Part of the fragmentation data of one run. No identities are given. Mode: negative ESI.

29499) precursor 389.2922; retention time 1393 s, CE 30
59.0138(100)

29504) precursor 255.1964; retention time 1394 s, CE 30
255.2329(100); 255.2043(3)

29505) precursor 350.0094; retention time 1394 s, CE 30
121.0292(100); 59.0138(59); 61.9883(26); 126.1507(18)

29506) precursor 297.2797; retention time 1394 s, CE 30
297.2816(100); 121.0295(63)

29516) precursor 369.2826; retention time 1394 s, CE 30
369.2849(100); 59.0138(54); 99.0086(35); 61.9883(34); 141.0169(27); 287.9915(23); 98.9166(20); 53.9211(19); 278.1866(18)

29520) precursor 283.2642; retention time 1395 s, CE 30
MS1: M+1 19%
283.2643(100); 283.3468(1); 283.1832(1); 283.3291(1)

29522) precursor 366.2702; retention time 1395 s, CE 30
121.0297(100); 284.2682(75); 203.0331(36); 119.9472(31); 366.2737(24); 61.9889(23); 228.2812(20); 112.1390(19)

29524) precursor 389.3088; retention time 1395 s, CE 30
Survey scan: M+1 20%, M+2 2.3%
59.0139(100)

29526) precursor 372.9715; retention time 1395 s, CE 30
61.9883(100); 127.0011(24); 143.9916(19); 59.0139(17); 274.1686(16)

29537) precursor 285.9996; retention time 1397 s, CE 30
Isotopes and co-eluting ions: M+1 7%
59.0139(100); 225.9804(24); 281.1562(9)

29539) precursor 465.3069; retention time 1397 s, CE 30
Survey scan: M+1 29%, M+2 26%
59.0138(100); 405.2840(28); 458.8289(13); 441.9433(12); 284.8035(12); 277.9188(12)

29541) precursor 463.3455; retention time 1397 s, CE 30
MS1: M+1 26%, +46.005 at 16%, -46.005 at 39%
283.2641(100); 59.0138(28); 456.4972(13); 370.2558(13)

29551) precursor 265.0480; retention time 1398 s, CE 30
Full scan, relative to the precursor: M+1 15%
121.0295(100); 59.2157(14); 95.6158(10); 184.7282(10); 53.4600(10); 191.7010(10); 75.1680(9); 236.5830(9)

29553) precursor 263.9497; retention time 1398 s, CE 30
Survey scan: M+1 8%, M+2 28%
58.1877(100); 157.6665(95); 127.8145(87)

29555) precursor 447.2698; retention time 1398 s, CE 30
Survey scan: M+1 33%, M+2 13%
283.2651(100); 365.2687(70); 258.8094(35); 98.9047(31)

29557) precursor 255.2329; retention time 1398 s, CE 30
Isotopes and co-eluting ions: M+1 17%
255.2327(100); 255.2045(2); 255.3039(1); 255.1633(1)

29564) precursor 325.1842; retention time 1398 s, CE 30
325.1836(100); 61.9885(53); 123.8701(29); 141.8453(26); 62.9007(23)

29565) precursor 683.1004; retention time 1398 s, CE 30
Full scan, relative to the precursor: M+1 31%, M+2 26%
86.2731(100); 77.1647(96); 370.0570(92); 174.7838(86); 677.3629(86); 87.6159(84)

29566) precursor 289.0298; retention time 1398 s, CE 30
59.0138(100); 228.9749(15); 60.0172(13); 204.9746(7); 205.9711(4)

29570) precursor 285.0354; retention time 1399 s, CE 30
121.0294(100); 59.0138(32); 203.0327(29); 135.0387(6); 141.0177(6)

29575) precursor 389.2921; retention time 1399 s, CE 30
59.0138(100)

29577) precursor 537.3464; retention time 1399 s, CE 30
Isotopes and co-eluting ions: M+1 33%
59.0138(100); 477.3278(65); 224.0543(61); 269.0057(61); 111.9266(59); 159.8249(57)

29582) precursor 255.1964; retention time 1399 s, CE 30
255.2328(100)

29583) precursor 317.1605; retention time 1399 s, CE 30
59.0139(100); 235.9733(33); 146.9662(24); 94.9526(19)

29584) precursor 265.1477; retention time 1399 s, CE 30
121.0295(100); 265.1492(39); 53.9072(11); 84.9436(9)

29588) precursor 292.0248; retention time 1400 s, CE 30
61.9884(100); 59.0139(86); 248.2001(51); 193.1595(43); 263.7861(22)

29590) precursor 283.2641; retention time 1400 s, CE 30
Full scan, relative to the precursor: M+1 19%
283.2641(100); 283.3466(1); 283.3288(1)

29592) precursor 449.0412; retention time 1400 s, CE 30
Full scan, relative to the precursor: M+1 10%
203.0331(100); 121.0298(81); 116.1090(29); 209.8506(24); 309.0956(24); 59.0139(23); 221.1839(23); 80.0262(22); 265.2581(22); 124.8888(22)

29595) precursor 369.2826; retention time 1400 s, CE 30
369.2825(100); 59.0138(51); 141.0169(28); 99.0088(26); 146.9665(21); 87.9889(20); 76.8872(19); 61.9886(18); 270.9732(18); 331.2099(17); 246.7317(17)

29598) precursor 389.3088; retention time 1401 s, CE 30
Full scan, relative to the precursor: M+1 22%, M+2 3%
59.0139(100)

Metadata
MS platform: Thermo Orbitrap ID-X Tribrid
Run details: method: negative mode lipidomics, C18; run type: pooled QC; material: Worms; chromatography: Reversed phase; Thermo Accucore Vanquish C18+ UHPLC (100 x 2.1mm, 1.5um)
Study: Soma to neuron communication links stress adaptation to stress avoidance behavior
